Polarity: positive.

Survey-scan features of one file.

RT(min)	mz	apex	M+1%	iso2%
13.99	714.391	6.5e4	-	-
14.01	952.408	4.1e4	-	-
14.04	130.098	2.7e5	-	-
14.04	175.125	2.6e5	-	-
14.04	714.892	2.0e5	-	-
14.04	175.056	1.1e5	-	-
14.04	710.220	6.9e4	-	-
14.04	205.086	4.5e4	-	-
14.06	175.181	1.2e5	-	-
14.06	714.975	1.2e5	-	-
14.06	138.105	1.0e5	-	-
14.06	175.104	4.4e4	-	-
14.09	158.092	3.8e5	7	-
14.09	70.065	2.2e5	-	-
14.09	116.071	1.1e5	-	-
14.09	185.062	6.8e4	-	-
14.11	184.130	3.3e5	-	-
14.11	175.127	2.9e5	-	-
14.11	185.136	1.4e5	-	-
14.11	710.077	7.9e4	-	-
14.11	386.206	7.5e4	-	-
14.11	157.108	7.3e4	-	-
14.11	381.220	6.9e4	-	-
14.11	181.034	5.2e4	-	-
14.11	359.238	5.1e4	-	-
14.11	349.230	4.6e4	-	-
14.11	73.063	4.6e4	-	-
14.11	74.023	4.1e4	-	-
14.14	175.111	3.0e5	-	-
14.14	175.129	1.3e5	-	-
14.14	187.131	1.1e5	-	-
14.14	179.090	5.9e4	-	-
14.14	371.212	5.2e4	-	-
14.16	207.109	2.9e5	-	-
14.16	219.083	2.7e5	8	-
14.16	175.180	1.6e5	-	-
14.16	167.104	1.3e5	-	-
14.16	175.131	7.6e4	-	-
14.16	238.115	6.0e4	-	-
14.16	235.056	5.5e4	-	-
14.16	709.886	5.0e4	-	-
14.16	213.075	4.3e4	-	-
14.16	317.059	4.0e4	-	-
14.19	175.112	2.7e5	-	-
14.19	229.091	1.2e5	-	-
14.19	75.075	1.1e5	-	-
14.19	186.134	4.7e4	-	-
14.22	185.134	1.3e5	-	-
14.22	253.096	6.4e4	-	-
14.22	185.059	6.3e4	-	-
14.22	175.134	4.0e4	-	-
14.27	709.790	5.3e4	-	-
14.27	988.646	4.1e4	-	-
14.29	179.035	7.7e4	-	-
14.29	175.183	4.5e4	-	-
14.32	185.120	9.0e4	-	-
14.34	828.254	4.5e4	-	-
14.34	185.140	4.3e4	-	-
14.37	709.933	7.0e4	-	-
14.37	162.009	5.9e4	-	-
14.40	123.040	1.7e5	-	-
14.45	142.948	9.5e4	-	-
14.47	164.067	1.8e5	-	-
14.52	366.066	5.9e4	-	-
14.55	371.021	4.1e4	-	-
14.58	220.925	4.3e4	-	-
14.58	400.887	4.3e4	-	-
14.63	128.954	2.7e5	-	-
14.71	163.133	6.4e4	-	-
14.86	714.643	6.4e4	-	-
14.89	146.165	3.6e5	-	-
14.89	136.062	2.8e5	-	-
14.89	124.087	2.1e5	-	-
15.15	779.608	4.0e4	-	-
15.22	709.789	4.3e4	-	-
15.33	83.060	1.6e5	-	-
15.35	146.165	4.2e5	-	-
15.35	714.475	4.5e4	-	-
15.46	208.154	6.0e4	-	-
15.61	257.933	6.3e4	-	-
15.64	128.954	2.9e5	-	-
15.69	146.165	3.6e5	-	-
15.69	710.076	4.7e4	-	-
15.79	709.932	4.2e4	-	-
15.85	128.954	3.0e5	-	-
15.90	83.060	1.5e5	-	-
15.90	296.131	4.1e4	-	-
15.92	72.081	3.4e5	7	-
15.92	128.954	3.0e5	-	-
15.92	172.133	2.0e5	-	-
15.92	277.199	5.0e4	-	-
16.05	146.165	4.3e5	-	-
16.05	163.071	1.6e5	-	-
16.05	119.082	6.8e4	-	-
16.13	128.954	3.2e5	-	-
16.13	322.910	4.4e4	-	-
16.16	276.195	2.1e5	-	-
16.44	146.980	4.6e5	-	-
16.52	72.081	3.5e5	-	-
16.54	176.103	1.2e5	-	-
